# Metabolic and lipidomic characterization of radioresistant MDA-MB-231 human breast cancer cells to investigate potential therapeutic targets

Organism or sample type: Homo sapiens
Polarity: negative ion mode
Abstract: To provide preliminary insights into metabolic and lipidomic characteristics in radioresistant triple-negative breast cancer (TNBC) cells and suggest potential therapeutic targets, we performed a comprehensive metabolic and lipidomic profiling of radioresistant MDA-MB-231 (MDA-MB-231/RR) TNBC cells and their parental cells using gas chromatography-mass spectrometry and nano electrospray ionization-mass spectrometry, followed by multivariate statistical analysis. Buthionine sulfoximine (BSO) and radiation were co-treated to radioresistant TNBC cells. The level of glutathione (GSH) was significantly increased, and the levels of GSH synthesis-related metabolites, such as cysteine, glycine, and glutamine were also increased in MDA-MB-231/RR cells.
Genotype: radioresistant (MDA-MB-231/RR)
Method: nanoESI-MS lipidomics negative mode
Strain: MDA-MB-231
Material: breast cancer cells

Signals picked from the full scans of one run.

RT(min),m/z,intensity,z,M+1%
1.94,1070.1,3.2e3,-,-
1.94,865.5,3.0e3,-,-
1.94,1094.3,2.9e3,-,-
1.94,884.6,3.2e3,-,-
1.94,746.8,2.9e3,-,-
1.94,844.3,2.8e3,-,-
1.95,886.7,5.6e3,-,-
1.95,1076.7,3.3e3,-,-
1.95,745.6,2.9e3,1,69
1.95,1044.6,2.9e3,-,-
1.95,560.8,5.3e3,-,-
1.95,759.1,5.3e3,-,-
1.95,833.9,5.1e3,-,-
1.95,721.6,3.7e3,-,-
1.95,1061.6,3.5e3,-,-
1.95,565.7,6.3e3,-,-
1.95,764.6,3.8e3,1,51
1.95,1055.0,2.9e3,-,-
1.96,766.6,3.5e3,1,67
1.96,656.0,3.3e3,-,-
1.96,630.5,4.9e3,-,-
1.96,1035.0,2.9e3,-,-
1.96,831.7,6.0e3,-,-
1.96,744.7,2.8e3,-,-
1.96,636.8,2.8e3,-,-
1.96,637.2,2.8e3,-,-
1.96,1036.0,3.2e3,-,-
1.96,1043.2,2.8e3,-,-
1.97,886.6,5.2e3,-,-
1.97,624.2,3.5e3,-,-
1.97,1111.2,3.0e3,-,-
1.97,836.1,4.2e3,-,-
1.97,1063.2,3.5e3,-,-
1.97,814.5,2.9e3,-,-
1.97,1065.4,5.2e3,-,-
1.97,599.9,4.4e3,-,-
1.97,618.9,3.0e3,-,-
1.97,1014.6,3.0e3,-,-
1.97,887.6,6.1e3,-,-
1.97,591.7,3.9e3,-,-
1.97,716.5,3.1e3,-,-
1.97,1030.8,3.1e3,1,70
1.97,863.6,5.0e3,-,-
1.97,658.2,3.4e3,-,-
1.97,654.8,3.3e3,-,-
1.98,747.7,5.6e3,-,-
1.98,1063.8,4.6e3,-,-
1.98,1041.6,3.5e3,-,-
1.98,551.0,3.4e3,-,-
1.98,722.5,4.9e3,-,-
1.98,1039.2,4.5e3,-,-
1.98,832.5,4.3e3,-,-
1.98,811.4,3.4e3,-,-
1.98,639.9,5.6e3,-,-
1.98,831.7,3.6e3,-,-
1.98,617.4,3.2e3,-,-
1.98,887.3,3.0e3,-,-
1.99,1067.0,5.8e3,-,-
1.99,631.1,5.2e3,-,-
1.99,861.7,3.4e3,-,-
